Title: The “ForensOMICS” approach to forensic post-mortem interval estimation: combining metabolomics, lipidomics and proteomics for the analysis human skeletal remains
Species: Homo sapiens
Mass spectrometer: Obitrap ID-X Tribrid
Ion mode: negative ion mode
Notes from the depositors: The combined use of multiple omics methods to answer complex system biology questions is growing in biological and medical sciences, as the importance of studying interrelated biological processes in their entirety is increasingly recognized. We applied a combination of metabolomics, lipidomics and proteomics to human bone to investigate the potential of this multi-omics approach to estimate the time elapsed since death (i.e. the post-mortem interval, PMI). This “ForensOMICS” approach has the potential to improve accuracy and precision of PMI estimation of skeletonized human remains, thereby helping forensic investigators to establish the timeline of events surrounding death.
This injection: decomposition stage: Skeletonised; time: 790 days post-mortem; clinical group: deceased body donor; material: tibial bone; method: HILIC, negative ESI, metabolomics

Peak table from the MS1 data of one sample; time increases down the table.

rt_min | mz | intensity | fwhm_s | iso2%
5.04 | 488.892 | 2.8e4 | 16 | -
5.05 | 761.542 | 4.7e4 | 6 | -
5.07 | 626.534 | 4.9e4 | 6 | -
5.07 | 798.424 | 2.3e4 | 9 | -
5.11 | 621.471 | 3.8e4 | 6 | -
5.13 | 579.497 | 4.4e4 | 9 | -
5.13 | 563.502 | 2.3e4 | 28 | -
5.17 | 695.464 | 3.1e4 | 4 | -
5.17 | 585.450 | 2.8e4 | 12 | -
5.18 | 991.189 | 3.8e4 | 6 | -
5.18 | 646.854 | 3.4e4 | 15 | -
5.19 | 867.183 | 1.2e5 | 5 | 95
5.19 | 491.248 | 3.3e4 | 35 | -
5.20 | 992.190 | 4.6e4 | 6 | 48
5.20 | 512.876 | 2.5e4 | 24 | -
5.21 | 945.199 | 3.7e4 | 7 | -
5.23 | 1049.718 | 5.1e4 | 9 | -
5.23 | 1039.690 | 2.9e4 | 7 | -
5.23 | 1041.691 | 2.3e4 | 6 | -
5.24 | 786.840 | 2.3e4 | 20 | -
5.25 | 878.581 | 2.4e4 | 5 | -
5.25 | 709.361 | 2.3e4 | 11 | -
5.26 | 759.575 | 2.8e4 | 14 | -
5.27 | 522.320 | 4.4e4 | 7 | -
5.28 | 495.302 | 9.1e4 | 6 | 40
5.28 | 460.328 | 7.6e4 | 7 | -
5.28 | 658.289 | 2.4e4 | 33 | -
5.31 | 855.506 | 6.0e4 | 7 | -
5.31 | 923.493 | 3.9e4 | 6 | -
5.32 | 873.666 | 4.9e4 | 9 | -
5.32 | 619.307 | 2.5e4 | 7 | -
5.33 | 598.458 | 5.0e4 | 5 | -
5.33 | 991.479 | 2.3e4 | 6 | -
5.35 | 874.670 | 3.4e4 | 8 | -
5.36 | 1179.732 | 4.9e4 | 6 | -
5.38 | 809.515 | 6.7e4 | 7 | -
5.38 | 623.449 | 5.7e4 | 6 | 20
5.38 | 365.341 | 3.8e4 | 7 | -
5.38 | 892.508 | 2.4e4 | 5 | -
5.38 | 704.581 | 2.3e4 | 14 | -
5.39 | 621.435 | 5.1e4 | 6 | -
5.39 | 794.518 | 3.0e4 | 7 | -
5.39 | 767.499 | 2.9e4 | 6 | -
5.39 | 891.504 | 2.6e4 | 6 | -
5.41 | 777.529 | 2.5e4 | 8 | -
5.42 | 810.520 | 2.6e4 | 12 | -
5.42 | 1189.750 | 8.5e4 | 6 | -
5.43 | 395.907 | 2.5e4 | 63 | -
5.45 | 813.534 | 1.2e5 | 7 | -
5.45 | 572.466 | 5.0e4 | 7 | -
5.45 | 949.508 | 3.1e4 | 6 | -
5.46 | 881.521 | 5.1e4 | 7 | -
5.47 | 1191.762 | 7.2e4 | 7 | -
5.47 | 632.359 | 5.1e4 | 6 | -
5.47 | 915.595 | 3.2e4 | 5 | -
5.47 | 610.825 | 2.5e4 | 17 | -
5.48 | 518.383 | 9.6e4 | 6 | -
5.48 | 535.374 | 7.4e4 | 6 | -
5.49 | 768.523 | 3.0e4 | 8 | -
5.50 | 472.377 | 4.8e4 | 6 | -
5.50 | 749.542 | 2.7e4 | 5 | -
5.52 | 446.374 | 5.0e4 | 5 | -
5.52 | 759.521 | 2.6e4 | 12 | -
5.54 | 614.497 | 2.3e4 | 6 | -
5.56 | 841.576 | 3.5e4 | 7 | -
5.59 | 556.878 | 3.1e4 | 56 | -
5.59 | 714.841 | 2.4e4 | 13 | -
5.62 | 599.465 | 4.8e4 | 6 | -
5.63 | 600.471 | 3.4e4 | 5 | -
5.64 | 611.465 | 2.3e4 | 5 | -
5.65 | 516.417 | 7.4e4 | 7 | 31
5.65 | 640.423 | 4.1e4 | 5 | -
5.66 | 551.466 | 6.5e4 | 7 | -
5.66 | 405.326 | 4.1e4 | 5 | -
5.66 | 543.436 | 9.9e4 | 6 | -
5.69 | 623.487 | 5.9e4 | 6 | -
5.70 | 513.429 | 3.8e4 | 7 | -
5.71 | 761.536 | 2.6e4 | 8 | -
5.71 | 645.470 | 2.5e4 | 9 | -
5.72 | 469.911 | 3.5e4 | 12 | -
5.72 | 588.482 | 2.3e4 | 5 | -
5.73 | 650.866 | 7.6e4 | 127 | -
5.74 | 507.440 | 3.2e4 | 6 | -
5.74 | 453.924 | 2.3e4 | 62 | -
5.75 | 721.547 | 6.5e4 | 6 | -
5.76 | 656.883 | 5.1e4 | 66 | -
5.76 | 809.515 | 4.0e4 | 6 | -
5.77 | 569.451 | 1.2e5 | 6 | -
5.77 | 544.430 | 4.0e4 | 7 | -
5.78 | 666.438 | 6.6e4 | 6 | -
5.78 | 590.549 | 4.0e4 | 6 | -
5.79 | 542.432 | 1.1e5 | 6 | -
5.80 | 376.902 | 2.5e4 | 19 | -
5.83 | 835.531 | 8.0e4 | 6 | 14
5.83 | 646.794 | 2.7e4 | 5 | -
5.84 | 401.924 | 2.9e4 | 35 | -
5.90 | 765.574 | 4.5e4 | 8 | -
5.90 | 747.427 | 3.4e4 | 34 | -
5.90 | 575.469 | 3.2e4 | 7 | -
5.91 | 869.521 | 5.1e4 | 6 | -
